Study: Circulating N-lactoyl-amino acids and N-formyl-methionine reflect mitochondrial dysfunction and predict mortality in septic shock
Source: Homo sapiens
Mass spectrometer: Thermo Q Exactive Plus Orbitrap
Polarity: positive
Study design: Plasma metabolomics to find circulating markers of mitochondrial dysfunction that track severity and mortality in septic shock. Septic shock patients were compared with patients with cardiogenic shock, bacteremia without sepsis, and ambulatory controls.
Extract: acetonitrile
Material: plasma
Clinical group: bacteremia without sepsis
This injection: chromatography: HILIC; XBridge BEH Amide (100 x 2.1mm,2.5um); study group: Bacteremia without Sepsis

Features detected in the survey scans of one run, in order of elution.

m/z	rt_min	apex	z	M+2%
364.551	3.66	6.3e4	-	-
715.090	3.66	6.2e4	-	-
141.999	3.66	6.0e4	-	-
443.057	3.66	5.8e4	-	-
313.545	3.66	5.7e4	-	-
111.044	3.66	5.7e4	-	-
153.066	3.66	5.0e4	-	-
498.056	3.66	4.8e4	-	-
79.005	3.66	4.5e4	-	-
194.070	3.66	4.5e4	-	-
472.554	3.66	4.5e4	-	-
715.114	3.66	4.4e4	-	-
254.102	3.66	4.4e4	-	-
95.024	3.66	4.4e4	-	-
713.567	3.66	4.3e4	-	-
79.894	3.66	4.3e4	-	-
112.076	3.66	3.9e4	-	-
299.258	3.66	3.7e4	-	-
71.037	3.66	3.7e4	-	-
715.128	3.66	3.7e4	-	-
253.216	3.66	3.7e4	-	-
980.079	3.66	3.5e4	1	-
666.054	3.66	3.4e4	-	-
654.072	3.66	3.3e4	-	-
83.049	3.66	3.3e4	-	-
601.068	3.66	3.1e4	-	-
454.041	3.66	3.0e4	-	-
231.170	3.66	3.0e4	-	-
204.123	3.66	2.8e4	-	-
179.041	3.68	9.2e5	-	-
285.047	3.68	8.1e5	-	-
148.043	3.68	6.3e5	1	-
283.050	3.68	5.1e5	-	-
450.048	3.68	4.9e5	-	-
319.165	3.68	3.6e5	1	-
721.055	3.68	3.4e5	-	-
551.061	3.68	3.0e5	-	-
91.054	3.68	2.8e5	-	-
84.044	3.68	2.6e5	-	-
339.048	3.68	2.2e5	-	-
660.063	3.68	2.0e5	-	-
248.092	3.68	1.8e5	-	-
207.113	3.68	1.8e5	-	-
445.054	3.68	1.7e5	-	-
447.051	3.68	1.6e5	-	-
147.076	3.68	1.4e5	-	-
452.045	3.68	1.4e5	-	-
98.060	3.68	1.4e5	-	-
609.056	3.68	1.3e5	-	-
505.048	3.68	1.3e5	-	-
247.108	3.68	1.2e5	-	-
136.076	3.68	1.1e5	-	-
419.552	3.68	1.0e5	-	-
418.553	3.68	1.0e5	-	-
392.050	3.68	8.5e4	-	-
723.052	3.68	8.1e4	-	-
311.548	3.68	6.4e4	-	-
420.550	3.68	6.4e4	-	-
394.047	3.68	6.3e4	-	-
93.065	3.68	6.3e4	-	-
118.050	3.68	6.3e4	-	-
105.090	3.68	6.3e4	-	-
171.076	3.68	6.1e4	-	-
449.047	3.68	6.1e4	-	-
190.098	3.68	5.8e4	-	-
553.557	3.68	4.8e4	-	-
180.065	3.68	4.8e4	-	-
500.053	3.68	4.5e4	-	-
343.041	3.68	4.4e4	-	-
142.061	3.68	4.2e4	-	-
170.045	3.68	4.0e4	-	-
399.041	3.68	3.7e4	-	-
113.107	3.68	3.2e4	-	-
817.074	3.68	3.1e4	-	-
161.092	3.68	2.8e4	-	-
390.054	3.68	2.8e4	-	-
823.066	3.68	2.8e4	-	-
470.558	3.68	2.8e4	-	-
297.242	3.68	2.7e4	-	-
74.096	3.71	8.7e5	1	-
144.066	3.71	6.2e5	1	-
127.050	3.71	5.6e5	1	8
114.055	3.71	3.7e5	1	-
159.076	3.71	2.4e5	-	-
76.039	3.71	2.4e5	-	-
205.064	3.71	1.8e5	-	-
124.039	3.71	1.7e5	1	-
158.081	3.71	1.4e5	-	-
874.074	3.71	1.3e5	1	53
100.039	3.71	1.1e5	-	-
141.066	3.71	1.1e5	-	-
128.045	3.71	1.1e5	-	-
90.055	3.71	9.0e4	-	-
145.061	3.71	8.3e4	-	-
132.066	3.71	8.2e4	-	-
88.063	3.71	7.2e4	-	-
234.040	3.71	6.9e4	-	-
312.547	3.71	6.5e4	-	-
266.115	3.71	5.0e4	-	-
173.092	3.71	4.7e4	-	-
140.045	3.71	4.5e4	-	-
302.122	3.71	4.4e4	-	-
178.061	3.71	4.4e4	-	-
196.067	3.71	4.2e4	-	-
154.050	3.71	4.0e4	-	-
558.050	3.71	4.0e4	-	-
108.081	3.71	3.8e4	-	-
367.547	3.71	3.4e4	-	-
137.060	3.71	3.2e4	-	-
119.060	3.71	2.9e4	-	-
167.107	3.71	2.7e4	-	-
88.039	3.71	2.6e4	-	-
240.102	3.73	9.5e5	1	-
313.085	3.73	6.1e5	1	-
304.212	3.73	3.7e5	1	-
203.048	3.73	1.6e5	-	-
151.039	3.73	1.4e5	-	-
217.107	3.73	1.1e5	-	-
146.081	3.73	9.8e4	-	-
246.124	3.73	9.6e4	-	-
138.055	3.73	9.0e4	-	-
224.092	3.73	8.7e4	-	-
131.082	3.73	7.5e4	-	-
152.107	3.73	7.4e4	-	-
160.097	3.73	7.3e4	-	-
173.081	3.73	5.9e4	-	-
126.055	3.73	5.6e4	-	-
118.065	3.73	5.3e4	-	-
169.086	3.73	4.1e4	-	-
157.061	3.73	4.0e4	-	-
95.086	3.73	4.0e4	-	-
168.066	3.73	3.6e4	-	-
140.034	3.73	3.5e4	-	-
171.102	3.73	3.4e4	-	-
377.160	3.73	3.1e4	-	-
649.322	3.73	3.0e4	-	-
143.064	3.73	3.0e4	-	-
81.070	3.73	2.9e4	-	-
156.102	3.73	2.9e4	-	-
70.065	3.73	2.6e4	-	-
151.075	3.73	2.5e4	-	-
188.128	3.75	3.7e5	-	-
113.060	3.75	3.1e5	-	-
142.123	3.75	2.1e5	-	-
445.595	3.75	1.6e5	2	-
344.139	3.75	1.0e5	-	-
152.071	3.75	9.3e4	-	-
169.061	3.75	9.2e4	-	-
243.134	3.75	9.1e4	-	-
153.091	3.75	8.6e4	-	-
238.107	3.75	7.1e4	-	-
125.096	3.75	6.9e4	-	-
226.071	3.75	6.6e4	-	-
236.095	3.75	6.0e4	-	-
135.080	3.75	5.8e4	-	-
315.231	3.75	5.6e4	-	-
107.086	3.75	5.4e4	-	-
155.070	3.75	5.0e4	-	-
153.041	3.75	4.8e4	-	-
71.060	3.75	4.4e4	-	-
764.877	3.75	4.1e4	-	-
204.086	3.75	2.9e4	-	-
160.060	3.75	2.9e4	-	-
95.060	3.75	2.6e4	-	-
412.284	3.77	6.2e5	1	-
88.076	3.77	3.5e5	-	-
361.166	3.77	2.4e5	1	-
85.028	3.77	2.0e5	-	-
271.092	3.77	1.8e5	-	-
544.311	3.77	1.3e5	-	-
174.112	3.77	1.1e5	-	-
190.107	3.77	7.6e4	-	-
268.075	3.77	4.2e4	-	-
268.102	3.77	3.7e4	-	-
115.095	3.77	2.8e4	-	-
121.028	3.79	7.3e5	-	-
196.061	3.79	3.1e5	-	-
488.298	3.79	1.3e5	-	-
511.374	3.79	1.1e5	-	-
187.096	3.79	9.7e4	-	-
101.060	3.79	3.7e4	-	-
85.065	3.79	3.1e4	-	-
269.059	3.79	2.9e4	-	-
254.220	3.81	4.4e5	-	-
189.069	3.81	1.7e5	-	-
256.224	3.81	1.4e5	-	-
633.255	3.81	8.5e4	-	-
184.060	3.81	6.4e4	-	-
117.066	3.81	3.8e4	-	-
166.050	3.81	3.5e4	-	-
163.133	3.81	3.4e4	-	-
450.176	3.81	3.4e4	-	-
154.086	3.81	2.9e4	-	-
117.102	3.81	2.7e4	-	-
393.223	3.81	2.6e4	-	-
80.948	3.83	6.8e5	-	-
100.022	3.83	4.3e5	-	-
180.102	3.83	2.5e5	-	-
649.333	3.83	2.2e5	1	-
244.065	3.83	1.4e5	-	-
